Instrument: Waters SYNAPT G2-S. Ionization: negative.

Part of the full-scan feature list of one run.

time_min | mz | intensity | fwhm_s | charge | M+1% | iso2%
11.96 | 200.999 | 4.0e2 | 8 | - | - | -
11.96 | 397.229 | 3.7e2 | 22 | - | - | -
11.99 | 425.259 | 1.7e3 | 11 | 1 | 25 | 8
11.99 | 349.206 | 6.1e2 | 13 | - | - | -
12.01 | 321.211 | 2.6e3 | 13 | - | - | -
12.01 | 351.222 | 5.3e2 | 14 | - | - | -
12.01 | 440.956 | 3.6e2 | 11 | - | - | -
12.03 | 369.175 | 4.1e2 | 19 | - | - | -
12.03 | 332.921 | 3.1e2 | 13 | - | - | -
12.06 | 322.213 | 4.0e2 | 18 | - | - | -
12.06 | 180.974 | 3.4e2 | 10 | - | - | -
12.11 | 695.549 | 4.2e2 | 19 | - | - | -
12.11 | 838.602 | 3.3e2 | 8 | - | - | -
12.13 | 173.999 | 4.8e2 | 25 | - | - | -
12.14 | 469.286 | 7.0e2 | 12 | 1 | 37 | -
12.14 | 335.232 | 3.0e2 | 6 | - | - | -
12.16 | 424.981 | 3.1e2 | 9 | - | - | -
12.16 | 205.978 | 3.0e2 | 17 | - | - | -
12.21 | 341.198 | 2.9e2 | 18 | - | - | -
12.25 | 341.143 | 6.1e2 | 72 | - | - | -
12.25 | 283.265 | 3.7e2 | 6 | - | - | -
12.26 | 215.002 | 3.7e2 | 24 | - | - | -
12.29 | 640.627 | 4.0e2 | 13 | - | - | -
12.29 | 513.312 | 3.7e2 | 10 | - | - | -
12.29 | 407.189 | 3.2e2 | 27 | - | - | -
12.29 | 200.860 | 3.1e2 | 9 | - | - | -
12.29 | 641.633 | 3.1e2 | 7 | - | - | -
12.31 | 339.200 | 4.1e3 | 27 | 1 | 25 | -
12.31 | 266.152 | 4.9e2 | 63 | - | - | -
12.31 | 395.250 | 3.5e2 | 8 | - | - | -
12.36 | 193.087 | 5.2e2 | 14 | - | - | -
12.36 | 157.012 | 3.5e2 | 17 | - | - | -
12.38 | 395.246 | 3.1e2 | 20 | - | - | -
12.45 | 332.922 | 4.4e2 | 26 | - | - | -
12.49 | 365.238 | 5.0e2 | 14 | - | - | -
12.53 | 423.986 | 3.7e2 | 34 | - | - | -
12.54 | 365.236 | 5.8e2 | 12 | - | - | -
12.59 | 425.365 | 1.5e3 | 6 | - | - | -
12.59 | 525.290 | 5.7e2 | 5 | - | - | -
12.59 | 357.162 | 4.0e2 | 10 | - | - | -
12.63 | 322.051 | 3.6e2 | 19 | - | - | -
12.66 | 397.227 | 3.8e2 | 57 | - | - | -
12.66 | 695.551 | 3.5e2 | 15 | - | - | -
12.66 | 213.015 | 3.2e2 | 7 | - | - | -
12.69 | 118.924 | 3.9e2 | 20 | - | - | -
12.73 | 129.975 | 5.5e2 | 25 | - | - | -
12.74 | 836.584 | 3.8e2 | 18 | - | - | -
12.74 | 353.165 | 3.1e2 | 32 | - | - | -
12.76 | 283.264 | 3.4e2 | 36 | - | - | -
12.78 | 379.161 | 3.9e2 | 9 | - | - | -
12.80 | 205.978 | 4.0e2 | 35 | - | - | -
12.81 | 439.253 | 9.9e2 | 5 | 1 | 28 | 26
12.86 | 209.080 | 3.9e2 | 20 | - | - | -
12.86 | 354.146 | 3.9e2 | 17 | - | - | -
12.86 | 349.001 | 3.9e2 | 32 | - | - | -
12.86 | 255.234 | 3.8e2 | 12 | - | - | -
12.88 | 271.064 | 5.1e2 | 10 | - | - | -
12.89 | 320.034 | 5.2e2 | 8 | - | - | -
12.94 | 160.019 | 4.0e2 | 16 | - | - | -
12.96 | 391.226 | 9.4e2 | 63 | - | - | -
12.96 | 201.499 | 3.8e2 | 11 | - | - | -
12.96 | 409.267 | 3.4e2 | 5 | - | - | -
13.00 | 187.097 | 3.8e2 | 35 | - | - | -
13.00 | 385.192 | 3.0e2 | 12 | - | - | -
13.06 | 382.176 | 3.5e2 | 9 | - | - | -
13.06 | 384.185 | 3.3e2 | 10 | - | - | -
13.08 | 465.304 | 3.0e2 | 17 | - | - | -
13.09 | 193.088 | 3.9e2 | 9 | - | - | -
13.09 | 255.231 | 3.4e2 | 9 | - | - | -
13.09 | 466.309 | 3.2e2 | 8 | - | - | -
13.11 | 439.379 | 6.4e2 | 7 | 1 | 42 | -
13.11 | 194.905 | 3.7e2 | 33 | - | - | -
13.11 | 354.143 | 3.6e2 | 22 | - | - | -
13.11 | 417.241 | 3.5e2 | 15 | - | - | -
13.13 | 681.530 | 3.0e2 | 13 | - | - | -
13.14 | 339.127 | 3.0e2 | 21 | - | - | -
13.16 | 255.234 | 3.7e2 | 18 | - | - | -
13.16 | 266.149 | 3.3e2 | 11 | - | - | -
13.16 | 865.500 | 3.0e2 | 7 | - | - | -
13.22 | 507.274 | 3.0e2 | 23 | - | - | -
13.24 | 481.427 | 5.5e2 | 6 | 1 | 28 | -
13.24 | 193.086 | 4.2e2 | 10 | - | - | -
13.24 | 218.987 | 2.9e2 | 6 | - | - | -
13.26 | 279.164 | 5.4e2 | 10 | - | - | -
13.26 | 297.152 | 3.9e2 | 3 | - | - | -
13.28 | 224.002 | 1.1e3 | 6 | - | - | -
13.28 | 135.971 | 1.1e3 | 10 | - | - | -
13.28 | 144.924 | 8.1e2 | 6 | - | - | -
13.28 | 168.989 | 6.8e2 | 5 | - | - | -
13.28 | 129.976 | 6.3e2 | 9 | - | - | -
13.28 | 144.045 | 4.9e2 | 5 | - | - | -
13.28 | 294.182 | 3.2e2 | 9 | - | - | -
13.29 | 215.002 | 5.2e3 | 3 | - | - | -
13.29 | 215.992 | 5.1e3 | 3 | - | - | -
13.29 | 199.007 | 4.0e3 | 3 | - | - | -
13.29 | 165.999 | 3.7e3 | 3 | - | - | -
13.29 | 258.992 | 3.6e3 | 5 | 1 | 13 | -
13.29 | 349.002 | 3.6e3 | 3 | - | - | -
13.29 | 336.030 | 3.3e3 | 4 | - | - | -
13.29 | 206.986 | 3.2e3 | 3 | - | - | -
13.29 | 402.004 | 3.2e3 | 3 | - | - | -
13.29 | 351.055 | 3.1e3 | 3 | - | - | -
13.29 | 335.024 | 2.9e3 | 5 | - | - | -
13.29 | 418.028 | 2.9e3 | 3 | - | - | -
13.29 | 228.009 | 2.9e3 | 3 | - | - | -
13.29 | 377.070 | 2.7e3 | 3 | - | - | -
13.29 | 268.038 | 2.7e3 | 3 | - | - | -
13.29 | 231.015 | 2.6e3 | 5 | - | - | -
13.29 | 333.008 | 2.2e3 | 3 | - | - | -
13.29 | 208.992 | 2.2e3 | 3 | - | - | -
13.29 | 269.044 | 2.2e3 | 3 | - | - | -
13.29 | 367.014 | 1.9e3 | 3 | - | - | -
13.29 | 121.029 | 1.9e3 | 5 | - | - | -
13.29 | 452.993 | 1.7e3 | 3 | - | - | -
13.29 | 236.008 | 1.6e3 | 4 | - | - | -
13.29 | 252.043 | 1.5e3 | 3 | - | - | -
13.29 | 232.977 | 1.5e3 | 4 | - | - | -
13.29 | 167.007 | 1.4e3 | 3 | - | - | -
13.29 | 201.995 | 1.4e3 | 3 | - | - | -
13.29 | 222.981 | 1.3e3 | 3 | - | - | -
13.29 | 218.997 | 1.3e3 | 4 | - | - | -
13.29 | 479.010 | 1.2e3 | 3 | - | - | -
13.29 | 485.021 | 1.2e3 | 3 | - | - | -
13.29 | 168.015 | 1.0e3 | 3 | - | - | -
13.29 | 466.917 | 1.0e3 | 3 | - | - | -
13.29 | 442.953 | 9.2e2 | 3 | - | - | -
13.29 | 280.975 | 8.5e2 | 6 | - | - | -
13.29 | 434.946 | 7.8e2 | 3 | - | - | -
13.29 | 289.974 | 7.6e2 | 9 | - | - | -
13.29 | 204.981 | 7.2e2 | 3 | - | - | -
13.29 | 149.994 | 7.2e2 | 3 | - | - | -
13.29 | 555.046 | 7.1e2 | 3 | - | - | -
13.29 | 222.999 | 6.9e2 | 5 | - | - | -
13.29 | 395.008 | 6.7e2 | 4 | - | - | -
13.29 | 254.958 | 5.8e2 | 4 | - | - | -
13.29 | 188.986 | 4.8e2 | 3 | - | - | -
13.29 | 296.948 | 4.1e2 | 6 | - | - | -
13.29 | 378.012 | 4.1e2 | 3 | - | - | -
13.29 | 305.949 | 3.6e2 | 10 | - | - | -
13.29 | 204.030 | 3.6e2 | 6 | - | - | -
13.29 | 470.969 | 3.5e2 | 3 | - | - | -
13.29 | 153.019 | 3.3e2 | 11 | - | - | -
13.29 | 117.928 | 3.2e2 | 4 | - | - | -
13.31 | 306.918 | 7.0e2 | 5 | - | - | -
13.31 | 238.932 | 5.7e2 | 4 | - | - | -
13.31 | 102.955 | 4.4e2 | 4 | - | - | -
13.31 | 599.320 | 3.8e2 | 4 | - | - | -
13.33 | 248.961 | 5.4e3 | 3 | - | - | -
13.33 | 595.291 | 7.5e2 | 3 | - | - | -
13.34 | 433.236 | 4.5e2 | 11 | - | - | -
13.36 | 434.872 | 2.6e3 | 4 | - | - | -
13.36 | 146.961 | 2.4e3 | 5 | - | - | -
13.36 | 178.949 | 7.0e2 | 4 | - | - | -
13.36 | 102.971 | 5.0e2 | 6 | - | - | -
13.39 | 500.227 | 7.9e2 | 10 | 2 | 54 | -
13.41 | 955.456 | 1.1e3 | 11 | - | - | -
13.42 | 294.885 | 3.0e2 | 6 | - | - | -
13.44 | 116.928 | 1.2e3 | 8 | - | - | -
13.44 | 164.927 | 7.4e2 | 11 | - | - | -
13.46 | 258.992 | 7.0e2 | 12 | - | - | -
13.46 | 956.463 | 5.4e2 | 9 | - | - | -
13.48 | 121.029 | 4.9e2 | 6 | - | - | -
13.48 | 224.002 | 3.3e2 | 6 | - | - | -
13.48 | 188.853 | 3.1e2 | 7 | - | - | -
13.49 | 321.044 | 1.1e3 | 9 | - | - | -
13.49 | 276.897 | 7.6e2 | 13 | - | - | -
13.49 | 200.986 | 5.0e2 | 8 | - | - | -
13.49 | 312.856 | 3.2e2 | 9 | - | - | -
13.49 | 324.862 | 3.1e2 | 14 | - | - | -
13.49 | 134.865 | 3.0e2 | 19 | - | - | -
13.51 | 207.994 | 1.3e3 | 8 | - | - | -
13.51 | 200.996 | 9.8e2 | 6 | - | - | -
13.51 | 310.858 | 8.9e2 | 7 | - | - | -
13.51 | 186.856 | 8.9e2 | 10 | - | - | -
13.51 | 162.839 | 7.5e2 | 5 | - | - | -
13.51 | 160.841 | 7.2e2 | 8 | - | - | -
13.51 | 215.002 | 4.3e2 | 8 | - | - | -
13.51 | 126.880 | 3.9e2 | 8 | - | - | -
13.51 | 167.008 | 3.6e2 | 7 | - | - | -
13.51 | 466.810 | 3.5e2 | 6 | - | - | -
13.51 | 164.836 | 3.0e2 | 4 | - | - | -
13.51 | 132.868 | 2.9e2 | 15 | - | - | -
13.53 | 422.983 | 1.2e3 | 9 | - | - | -
13.53 | 320.037 | 8.5e2 | 8 | - | - | -
13.53 | 170.871 | 5.1e2 | 6 | - | - | -
13.53 | 136.910 | 5.0e2 | 12 | - | - | -
13.53 | 205.978 | 4.4e2 | 8 | - | - | -
13.53 | 294.831 | 4.3e2 | 10 | - | - | -
13.53 | 160.018 | 4.2e2 | 7 | - | - | -
13.53 | 184.876 | 3.5e2 | 8 | - | - | -
13.53 | 187.942 | 3.3e2 | 15 | - | - | -
13.53 | 332.789 | 3.3e2 | 7 | - | - | -
13.53 | 486.767 | 3.2e2 | 8 | - | - | -
13.53 | 173.997 | 3.1e2 | 9 | - | - | -
13.54 | 180.900 | 1.4e3 | 9 | - | - | -
13.54 | 213.976 | 4.7e2 | 8 | - | - | -
13.54 | 172.867 | 3.5e2 | 8 | - | - | -
13.54 | 328.829 | 3.4e2 | 8 | - | - | -
13.54 | 438.956 | 3.1e2 | 13 | - | - | -
13.57 | 146.938 | 3.8e3 | 12 | 1 | 5 | -
